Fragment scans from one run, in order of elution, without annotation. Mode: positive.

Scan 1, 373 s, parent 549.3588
<5% | 180.1060
5-25% | 302.1995; 424.2718; 425.2765; 427.2895; 549.3580
>25% | 299.1832; 300.1911; 301.1968; 426.2860

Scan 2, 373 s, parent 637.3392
5-25% | 108.0856; 121.0896; 148.0783; 162.0926; 164.0712; 165.0728; 168.1066; 181.1097; 283.1752; 287.1471; 291.1811; 295.0809; 305.1579; 331.1664; 332.1620; 336.1975; 343.1717; 344.1797; 345.1682; 347.1673; 429.2113; 436.1438; 468.2609; 512.2507; 516.2861; 635.3410
>25% | 180.1066; 303.1771

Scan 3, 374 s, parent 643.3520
5-25% | 126.0961; 155.0721; 166.0892; 177.1093; 181.1100; 210.1170; 289.1229; 290.1143; 292.1795; 293.1960; 301.1591; 305.1895; 306.1296; 315.1502; 482.2483; 519.2626
>25% | 150.0932; 168.1046; 180.1063; 275.1848; 291.1740; 303.1747; 331.1729; 375.1650; 432.2256; 500.2583; 518.2631; 643.3505

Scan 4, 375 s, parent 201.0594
<5% | 78.0159; 82.9151; 96.9399; 107.0525; 115.9801; 117.0788; 119.0854; 122.0669; 132.9620; 134.1036; 142.9315; 157.0945; 166.0840; 168.0417; 172.0526; 173.0590; 177.1469
5-25% | 95.8937; 103.0549; 116.0580; 117.0408; 145.0903; 155.0087; 159.0492; 171.0512; 201.0590
>25% | 115.0570; 143.0543

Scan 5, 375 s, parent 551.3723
<5% | 122.1006; 136.1149; 166.0898; 168.1044; 228.1028; 255.1952; 303.2066
5-25% | 126.0946; 180.1047; 302.2011; 424.2674; 425.2756; 428.2896; 549.3589
>25% | 299.1821; 300.1895; 301.1973; 426.2866; 427.2881; 551.3757

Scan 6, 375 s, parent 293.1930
<5% | 66.9628; 93.0691; 134.0999; 138.0920; 143.0867; 145.0975; 147.0820; 169.1040; 192.0711; 192.1841; 194.0673; 203.0673; 243.1323; 246.0627; 251.1159
5-25% | 108.0824; 166.0706; 168.1051; 220.0663; 222.0771; 232.0711; 248.0612; 250.0719; 266.0741; 281.0712
>25% | 193.0807; 221.0742; 249.0719

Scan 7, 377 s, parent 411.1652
5-25% | 130.0688; 144.0837; 147.0656; 150.0591; 165.0790; 170.0637; 189.0790; 218.1008; 222.0837; 224.0977; 247.1378; 265.1060; 275.1201; 278.1195; 279.1266; 291.1200; 305.1319; 307.1550; 336.9601; 338.1304; 352.1476; 394.3055; 409.2270
>25% | 146.0633; 164.0744; 188.0748; 337.1242; 351.1401

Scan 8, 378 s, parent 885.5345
5-25% | 155.0714; 168.1056; 173.0851; 180.1064; 305.1928; 344.1766; 422.2559; 466.2455; 467.2456; 469.2587; 470.2710; 579.3210; 592.3315; 594.3442; 633.3393; 634.3441; 636.3513; 758.4297; 759.4341; 761.4552; 882.5062
>25% | 343.1755; 468.2600; 591.3295; 593.3430; 760.4462; 883.5225; 885.5341

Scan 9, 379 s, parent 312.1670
5-25% | 91.0569; 93.0723; 103.0573; 108.0532; 119.0892; 121.0974; 122.0726; 131.0930; 145.0745; 146.1145; 149.0613; 149.0935; 151.1135; 165.1124; 177.1338; 190.0907; 214.0291; 221.0948; 248.0542; 256.0808; 265.0753; 266.0671; 312.1632
>25% | 107.0534; 121.0673; 147.0832; 148.0783; 164.1109

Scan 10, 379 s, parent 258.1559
<5% | 112.0787; 144.0616; 146.0708; 150.0966
5-25% | 107.0530; 115.0578; 117.0732; 127.0574; 131.0525; 151.1034; 152.1102; 155.0644; 174.0674; 258.1562
>25% | 145.0686; 173.0644

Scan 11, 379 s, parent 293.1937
5-25% | 107.0512; 108.0858; 109.0896; 119.0915; 121.0698; 126.1014; 136.1167; 137.0701; 145.1027; 147.0841; 149.0623; 157.1032; 160.0686; 166.0789; 167.0747; 168.1052; 175.1214; 196.0591; 222.0758; 232.0605; 238.1259; 248.0560; 250.0721; 266.0767; 281.0623
>25% | 193.0810; 221.0761; 249.0728

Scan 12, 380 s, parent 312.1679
5-25% | 103.0561; 117.0662; 122.0681; 123.0486; 129.0722; 145.0718; 145.1075; 148.0810; 167.0907; 180.1059; 184.0578; 190.0900; 218.1113; 219.1930; 238.0685; 240.1512; 255.0694; 256.0777; 265.0623; 265.1093; 266.0767; 310.0844; 312.1685
>25% | 107.0525; 121.0679; 147.0851; 149.0648; 164.1112

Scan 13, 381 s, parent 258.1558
<5% | 108.0561; 116.0624; 118.0748; 128.0631; 146.0720; 150.0930; 152.1100; 156.0684
5-25% | 107.0520; 115.0573; 117.0732; 127.0580; 131.0522; 151.1034; 155.0644; 174.0676; 258.1556
>25% | 145.0686; 173.0641

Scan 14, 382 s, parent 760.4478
<5% | 155.0736; 345.1816; 456.2661; 470.2696; 472.2705; 504.3419; 635.3531
5-25% | 180.1062; 344.1771; 469.2644
>25% | 343.1744; 468.2614; 760.4469

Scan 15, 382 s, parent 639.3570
<5% | 305.1939; 345.1892; 471.2798
5-25% | 168.0697; 181.1094; 348.1726; 470.2774
>25% | 180.1074; 347.1696

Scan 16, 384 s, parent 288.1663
<5% | 112.0787; 117.0744; 122.0406; 131.0514; 132.0573; 138.0669; 144.0588; 146.0405; 147.0861; 151.1044; 152.1116; 172.0528; 176.0823; 199.0846; 243.1510; 258.1824
5-25% | 115.0566; 143.0527; 160.0563; 161.0614; 171.0477; 175.0792; 188.0512; 189.0561; 204.0792; 288.1663
>25% | 137.0625; 203.0754

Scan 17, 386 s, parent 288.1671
<5% | 116.0629; 122.0399; 132.0600; 138.0659; 144.0586; 146.0400; 147.0840; 151.1024; 152.1107; 172.0541; 176.0838; 189.0557
5-25% | 115.0575; 143.0527; 160.0561; 161.0630; 171.0483; 175.0791; 188.0509; 204.0776; 288.1654
>25% | 137.0632; 203.0756

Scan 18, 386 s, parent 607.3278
<5% | 108.0829; 231.1569; 233.1682; 302.1663; 303.1784; 315.1412; 319.1688; 358.1597; 436.2275; 464.2299; 483.2425; 484.2546
5-25% | 150.0954; 167.0938; 180.1064; 273.1672; 274.1682; 275.1823; 292.1819; 293.1920; 301.1608; 315.0573; 357.1499; 482.2411
>25% | 148.0785; 166.0903; 168.1062; 291.1766

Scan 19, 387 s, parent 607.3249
<5% | 149.0801; 292.1798; 303.1300; 305.1170; 313.1635; 315.1361; 319.1672; 347.1631; 466.2408; 480.1394
5-25% | 108.0830; 126.0948; 148.0780; 167.0937; 180.1055; 233.1691; 273.1642; 274.1699; 291.1759; 302.1638; 303.1759; 315.0552
>25% | 150.0950; 166.0897; 168.1054; 275.1809; 293.1912; 301.1616

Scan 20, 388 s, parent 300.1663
5-25% | 57.0249; 105.0742; 121.1058; 123.0813; 131.0889; 147.1180; 149.0646; 152.0432; 152.1118; 175.0431; 180.1081; 198.0605; 215.1239; 228.1269; 229.1391; 230.1456; 261.1327
>25% | 103.0587; 131.0513; 141.0729; 145.0323; 166.0888; 169.0675; 187.0793; 197.0626; 215.0771; 243.1533; 249.1899

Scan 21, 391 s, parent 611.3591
<5% | 151.0990; 276.1832; 295.2008; 301.1634; 302.1632; 305.1967; 321.1902; 468.2601; 611.3523
5-25% | 108.0826; 126.0954; 136.1161; 166.0903; 169.1097; 181.1079; 233.1694; 287.1436; 294.1961; 305.1550
>25% | 150.0947; 168.1058; 180.1060; 275.1818; 293.1925

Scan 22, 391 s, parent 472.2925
<5% | 107.0873; 121.1059; 126.0932; 135.1240; 137.0654; 147.1196; 171.0831; 175.1512; 177.1653; 189.1675; 191.1498; 201.1636; 205.1653; 264.0902; 281.0961; 305.1964; 321.2535
5-25% | 145.1021; 159.1204; 161.1339; 173.1360; 181.1092; 185.1352; 187.1558; 263.0874; 291.0855; 309.0900
>25% | 180.1064

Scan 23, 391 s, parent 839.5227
5-25% | 141.0614; 155.0737; 167.0889; 181.1064; 213.1164; 272.1595; 298.1746; 305.1938; 319.2090; 420.2410; 424.2653; 425.2696; 521.3198; 545.3157; 591.3532; 714.4407; 715.4406; 716.4463; 837.5038
>25% | 180.1061; 194.1188; 422.2568; 423.2624; 547.3406; 548.3447; 549.3481; 590.3491; 839.5227

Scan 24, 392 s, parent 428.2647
<5% | 119.0875; 126.0955; 135.1081; 144.0877; 147.1213; 162.1384; 164.1130; 166.0923; 168.0721; 175.1133; 180.1048; 205.1343; 274.2310; 287.1453; 413.3408
5-25% | 121.0926; 124.0794; 137.1188; 140.1102; 161.1366; 255.2168; 260.1931; 303.1750; 304.1796; 412.3243
>25% | 136.1150; 259.1873; 273.2290

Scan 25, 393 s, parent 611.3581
<5% | 315.1718; 343.1723
5-25% | 124.0816; 126.0933; 136.0761; 150.0948; 166.0875; 167.0977; 181.1084; 233.1692; 275.1819; 276.1880; 287.1424; 291.1749; 294.1952; 302.1643; 303.1770; 305.1571; 305.1904; 321.1899; 323.1888; 324.1940; 469.2482; 593.3312
>25% | 168.1061; 180.1066; 293.1925; 301.1606

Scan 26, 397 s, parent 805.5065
<5% | 126.0945; 149.1202; 155.0742; 210.1376; 221.1352; 503.3195; 617.3475
5-25% | 165.1428; 181.1101; 192.1077; 293.1917; 306.1980; 388.2309; 389.2380; 501.3224; 502.3213; 515.3293
>25% | 148.1163; 180.1064; 209.1330; 305.1941; 513.3196; 514.3242

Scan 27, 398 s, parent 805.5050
<5% | 141.0551; 149.1208; 155.0746; 162.0991; 166.0898; 192.1049; 193.1047; 293.1906; 299.0892; 307.2010; 389.2355; 510.2661; 515.3105; 515.3353; 595.3673; 617.3475
5-25% | 148.1151; 165.1426; 181.1078; 209.1321; 306.1974; 388.2323; 501.3188; 502.3138; 514.3199
>25% | 180.1060; 305.1935; 513.3201

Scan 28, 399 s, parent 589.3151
5-25% | 136.1133; 137.0649; 155.0749; 168.1052; 181.1159; 287.1516; 293.1835; 297.1253; 299.1789; 301.1599; 329.1146; 330.1046; 344.1763; 349.2144; 362.1283; 407.2179; 421.2324; 422.2392; 464.1345; 465.1351; 466.1566; 467.2457; 587.2969; 587.3654; 589.3197
>25% | 180.1073; 299.1485; 466.2388

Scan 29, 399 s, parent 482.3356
5-25% | 121.0669; 121.1053; 145.0640; 146.0616; 161.1003; 165.0592; 165.0915; 175.1504; 180.1059; 188.1208; 223.1745; 225.1068; 225.1279; 227.1104; 241.1534; 281.1404; 289.1638; 293.1972; 294.1503; 297.1286; 305.2095; 331.1117; 359.1504; 367.1591; 369.2852; 420.2640
>25% | 104.1104; 184.0780

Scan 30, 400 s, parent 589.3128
5-25% | 112.0747; 138.0928; 147.1198; 148.0782; 155.0751; 166.0881; 168.1045; 179.0648; 181.1064; 192.1043; 213.0587; 251.1280; 255.2084; 281.1331; 297.1641; 299.1450; 303.1751; 310.1490; 327.1899; 330.0983; 330.1253; 343.1782; 466.2441; 587.3459
>25% | 180.1046; 299.1746; 301.1594; 464.1417

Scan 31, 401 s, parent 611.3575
5-25% | 126.0951; 147.1226; 150.0949; 169.1073; 181.1051; 194.0906; 275.1815; 289.1586; 301.1620; 303.1919; 305.1539; 305.1896; 309.2109; 317.1544; 319.1697; 323.1888; 331.1750; 343.1729; 361.1833; 426.2471; 468.2646; 485.2571; 486.2711; 609.3395
>25% | 168.1060; 180.1054; 293.1943; 484.2590

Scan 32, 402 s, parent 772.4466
5-25% | 126.0966; 155.0734; 168.1082; 173.0870; 176.1142; 206.0855; 213.1243; 273.1183; 291.1739; 293.1997; 303.1780; 323.1968; 344.1866; 357.1951; 368.1974; 369.2015; 436.1911; 478.2471; 479.2576; 482.2717; 490.3716; 578.3078; 648.3668; 649.3580; 751.3878
>25% | 180.1056; 647.3574; 772.4495

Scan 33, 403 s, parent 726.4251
<5% | 136.1147; 150.0928; 155.0725; 162.0943; 166.0958; 168.1076; 182.1211; 194.1187; 206.0877; 261.2027; 275.1846; 295.1472; 311.1488; 312.1454; 421.2451; 432.2126; 432.2311; 432.2382; 437.2413
5-25% | 181.1108; 297.1467; 305.1895; 310.1546; 422.2407; 434.2396; 435.2483
>25% | 180.1060; 309.1524

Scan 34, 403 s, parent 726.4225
<5% | 126.0980; 136.1148; 150.0967; 162.0939; 167.0871; 181.1055; 216.1015; 261.2059; 275.1731; 295.1494; 303.1823; 307.1512; 311.1531; 404.2238; 420.2336; 423.2032; 423.2448; 432.2240; 435.2337; 436.2396; 595.3671
5-25% | 297.1502; 305.1985; 310.1543; 422.2414; 434.2408
>25% | 180.1061; 309.1512

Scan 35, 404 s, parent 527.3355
5-25% | 121.1047; 148.0789; 150.0934; 168.1077; 178.0900; 180.1066; 208.1357; 209.1478; 235.1330; 261.1458; 293.1945; 328.2107; 343.2265; 370.2215; 385.2307; 387.1344; 388.2329; 403.2459; 440.2563; 454.2856; 468.3250; 509.3080; 525.2427
>25% | 342.2265; 384.2351; 402.2478; 467.3181; 527.3402

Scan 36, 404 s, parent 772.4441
5-25% | 126.0920; 155.0740; 168.1090; 173.0854; 206.0857; 231.1239; 273.1683; 290.1581; 293.1898; 299.0811; 313.1559; 323.1912; 343.1697; 359.1897; 420.2466; 466.2530; 477.2007; 478.2442; 481.1996; 482.2787; 484.2789; 522.2749; 649.3686
>25% | 180.1039; 357.1848; 647.3597; 648.3669; 772.4400

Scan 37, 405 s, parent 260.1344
<5% | 112.0780; 134.0982; 148.0534
5-25% | 117.0367; 118.0410; 146.0355; 147.0466; 163.0416; 176.0464; 260.1348
>25% | 145.0318; 175.0429

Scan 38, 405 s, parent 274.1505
<5% | 96.0501; 96.9955; 97.0730; 98.0625; 115.0566; 115.8539; 128.8728; 143.1122; 144.0602; 159.1173; 160.0959; 163.1544; 165.1094; 174.1342; 176.0376; 199.1758; 209.0248; 216.1425
5-25% | 105.0743; 117.0726; 124.0800; 131.0496; 136.0507; 139.1048; 161.0641; 245.1753; 274.1474
>25% | 135.0474

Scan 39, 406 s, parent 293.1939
<5% | 108.0541; 127.0582; 164.0741; 172.0834; 193.0753; 249.0758
5-25% | 103.0574; 108.0827; 122.0706; 122.9095; 133.0662; 145.0683; 149.0627; 155.0593; 159.0879; 168.1058; 171.0831; 173.0630; 176.0877; 187.0802; 188.0857; 221.0761; 232.1302; 239.1454; 248.1011
>25% | 107.0516; 121.0675; 147.0830

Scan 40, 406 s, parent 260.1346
<5% | 89.0416; 112.0810; 117.0584; 118.0769; 135.0429; 148.0526; 164.0451
5-25% | 117.0364; 146.0357; 147.0473; 163.0416; 176.0462; 260.1352
>25% | 145.0321; 175.0435

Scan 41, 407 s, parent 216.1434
<5% | 101.9186; 112.0793
5-25% | 104.0586; 132.0545
>25% | 103.0572; 131.0529; 216.1437

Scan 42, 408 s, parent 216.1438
<5% | 105.0708; 112.0780; 115.0562; 133.0612; 166.9796
5-25% | 104.0606; 132.0551
>25% | 103.0576; 131.0526; 216.1446

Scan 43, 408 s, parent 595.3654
<5% | 108.0855; 126.0943; 137.0604; 166.0879; 168.1051; 291.1747; 293.1975; 299.0746; 299.1817; 302.1559; 304.1282; 346.1920; 459.3258; 468.2625; 472.2794
5-25% | 179.1237; 181.1093; 301.1636; 303.1782; 304.1826; 305.1925; 344.1834; 471.2790; 593.3414; 595.3638
>25% | 180.1065; 345.1907; 470.2780

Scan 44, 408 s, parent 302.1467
<5% | 61.0085; 107.1144; 109.1027; 112.0780; 120.0817; 131.0522; 133.1073; 134.1037; 135.0436; 139.0799; 149.0596; 163.1577; 175.0805; 189.0614; 201.0607; 201.1708; 232.1135; 247.1806
5-25% | 121.1022; 145.1054; 147.0490; 151.0413; 152.0537; 161.0637; 176.0469
>25% | 175.0430; 180.1057; 217.0538

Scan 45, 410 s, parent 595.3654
<5% | 120.0820; 138.0939; 168.1035; 179.1222; 271.1496; 289.1625; 293.1926; 300.1917; 301.1618; 302.1499; 304.1761; 343.1725; 347.1877; 424.2712; 468.2572; 470.3578; 593.3447
5-25% | 166.0918; 181.1102; 303.1786; 305.1910; 344.1803; 346.1920; 471.2763; 595.3636
>25% | 180.1061; 345.1902; 470.2767

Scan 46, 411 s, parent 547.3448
<5% | 271.1528; 362.2323
5-25% | 256.1598; 424.2604; 547.3424
>25% | 255.1564; 422.2562; 423.2581

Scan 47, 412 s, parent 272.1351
<5% | 116.0602; 117.0730; 136.0784; 137.0874; 144.0556; 172.0527
5-25% | 136.0516; 159.0487; 171.0489; 173.0642; 202.0633; 272.1360
>25% | 115.0578; 135.0482; 143.0530; 201.0603

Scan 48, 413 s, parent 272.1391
<5% | 116.0614; 136.0515; 137.0871; 144.0564; 172.0531
5-25% | 159.0487; 173.0646; 202.0640; 272.1373
>25% | 115.0588; 135.0488; 143.0539; 171.0495; 201.0619

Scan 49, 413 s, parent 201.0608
5-25% | 63.0264; 102.9895; 103.0612; 105.0757; 107.9394; 109.0325; 112.9568; 114.9962; 116.9914; 117.0762; 119.0905; 127.9524; 129.0452; 131.0468; 138.9656; 144.0516; 147.1143; 155.0594; 159.0488; 159.1251; 161.1374; 162.0698; 171.0520; 172.0594; 173.0636
>25% | 115.0580; 116.0644; 143.0522

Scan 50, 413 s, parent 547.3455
<5% | 136.0512; 143.0534; 174.0683; 180.1066; 256.1594; 271.1505; 300.1939; 362.2361; 404.2447; 421.2417; 545.3444
5-25% | 135.0481; 203.0665; 274.1422; 424.2594; 547.3455
>25% | 201.0605; 202.0643; 255.1563; 272.1363; 273.1401; 422.2572; 423.2591

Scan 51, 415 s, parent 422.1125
<5% | 122.1020; 130.0681; 146.0719; 158.1109; 255.2108; 299.1811
5-25% | 147.1185; 166.0923; 212.1004; 229.0488; 230.0472; 245.1585; 259.0435; 260.0353; 287.0389; 289.0313; 296.1557; 297.1664; 318.0586; 319.0636; 320.0599; 376.0717; 385.3144; 422.1113
>25% | 258.0394; 286.0334; 288.0314; 295.1524

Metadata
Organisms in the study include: Homo sapiens, Rattus norvegicus
MS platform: maXis
Preparation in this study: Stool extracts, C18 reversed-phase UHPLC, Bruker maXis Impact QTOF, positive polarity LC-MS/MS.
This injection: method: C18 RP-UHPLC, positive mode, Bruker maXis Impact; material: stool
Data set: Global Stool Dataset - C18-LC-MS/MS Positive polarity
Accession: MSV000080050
